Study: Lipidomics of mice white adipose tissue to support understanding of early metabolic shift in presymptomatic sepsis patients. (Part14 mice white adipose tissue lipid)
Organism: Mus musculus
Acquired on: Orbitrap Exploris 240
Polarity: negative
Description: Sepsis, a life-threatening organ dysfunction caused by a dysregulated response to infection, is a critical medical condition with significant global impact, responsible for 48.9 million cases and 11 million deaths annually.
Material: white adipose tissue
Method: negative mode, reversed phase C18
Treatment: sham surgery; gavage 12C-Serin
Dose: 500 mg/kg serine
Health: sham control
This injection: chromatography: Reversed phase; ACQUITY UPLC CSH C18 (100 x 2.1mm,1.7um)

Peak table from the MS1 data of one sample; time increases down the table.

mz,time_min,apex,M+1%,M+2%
623.028,1.45,1.9e5,61,-
629.988,1.45,1.8e5,56,70
255.770,1.45,1.6e5,-,-
499.091,1.45,1.4e5,-,-
688.039,1.45,1.2e5,-,-
730.086,1.45,1.2e5,-,-
257.768,1.45,9.9e4,-,-
551.013,1.45,9.4e4,-,-
882.278,1.45,9.0e4,-,-
227.496,1.46,5.9e5,-,-
740.115,1.46,1.3e5,-,-
642.015,1.46,9.8e4,-,-
592.974,1.46,9.3e4,-,-
485.338,1.49,5.9e5,26,-
586.820,1.49,7.9e4,-,-
678.978,1.51,4.1e5,25,-
239.949,1.51,1.7e5,-,-
207.976,1.51,1.5e5,-,-
352.853,1.51,1.0e5,-,-
494.245,1.51,8.3e4,-,-
677.981,1.51,7.9e4,-,-
571.929,1.53,2.7e5,50,95
225.008,1.53,2.5e5,-,-
447.064,1.53,2.4e5,-,-
466.074,1.53,2.2e5,21,-
299.002,1.53,2.2e5,-,-
417.207,1.53,1.6e5,-,-
436.132,1.53,1.4e5,-,-
430.096,1.53,1.3e5,-,-
263.889,1.53,1.0e5,-,-
489.209,1.53,9.4e4,-,-
424.108,1.53,7.8e4,-,-
637.053,1.54,1.9e5,45,-
655.977,1.54,1.4e5,59,58
313.968,1.54,1.0e5,-,-
575.923,1.54,8.9e4,-,-
666.005,1.54,7.8e4,-,-
627.982,1.55,1.4e5,50,74
549.070,1.55,9.0e4,39,-
645.948,1.55,8.5e4,48,98
609.059,1.56,1.2e5,-,-
502.138,1.57,1.3e5,-,-
493.069,1.57,8.7e4,36,-
609.035,1.58,1.4e5,34,-
663.958,1.58,1.2e5,55,109
449.043,1.58,1.1e5,37,28
521.082,1.58,8.0e4,40,-
371.065,1.58,8.0e4,-,-
655.062,1.59,2.8e5,55,36
673.987,1.59,2.3e5,47,58
684.016,1.59,9.0e4,54,45
355.028,1.59,8.8e4,-,-
228.960,1.65,9.8e4,-,-
219.175,1.66,2.8e5,20,-
478.134,1.68,1.3e5,29,56
655.976,1.68,1.1e5,48,68
683.057,1.69,2.8e5,56,38
691.953,1.69,2.0e5,48,95
567.088,1.69,1.9e5,41,35
701.982,1.69,1.5e5,44,51
257.819,1.69,1.4e5,-,-
695.948,1.69,8.4e4,38,-
255.822,1.70,1.5e5,-,-
637.054,1.73,1.3e5,43,31
547.092,1.73,9.1e4,32,-
645.947,1.73,7.9e4,50,92
533.041,1.74,2.0e5,33,21
229.921,1.74,1.8e5,-,-
551.965,1.74,1.1e5,34,55
219.845,1.78,6.8e5,-,-
303.939,1.78,1.4e5,-,-
205.840,1.79,4.6e5,-,-
596.010,1.79,4.5e5,45,55
606.038,1.79,2.1e5,44,-
215.868,1.80,3.8e5,-,-
209.834,1.80,1.8e5,-,-
204.974,1.80,1.8e5,-,-
231.871,1.80,9.0e4,-,-
445.079,1.82,5.4e5,26,17
207.837,1.82,4.7e5,-,-
541.980,1.82,3.3e5,36,55
506.050,1.82,2.7e5,41,52
229.874,1.82,2.0e5,-,-
552.009,1.82,1.8e5,47,30
471.941,1.82,1.8e5,28,107
523.056,1.82,1.7e5,41,-
261.892,1.82,1.5e5,-,-
517.080,1.82,1.5e5,45,-
490.002,1.82,1.3e5,39,-
531.952,1.82,1.3e5,48,96
512.166,1.82,9.8e4,35,-
305.936,1.82,8.4e4,-,-
475.935,1.82,8.4e4,-,-
221.842,1.83,4.6e5,-,-
341.049,1.83,3.0e5,15,-
485.964,1.83,2.5e5,33,16
516.079,1.83,2.3e5,-,-
440.027,1.83,2.1e5,35,22
440.119,1.83,1.2e5,27,52
487.126,1.83,1.1e5,-,-
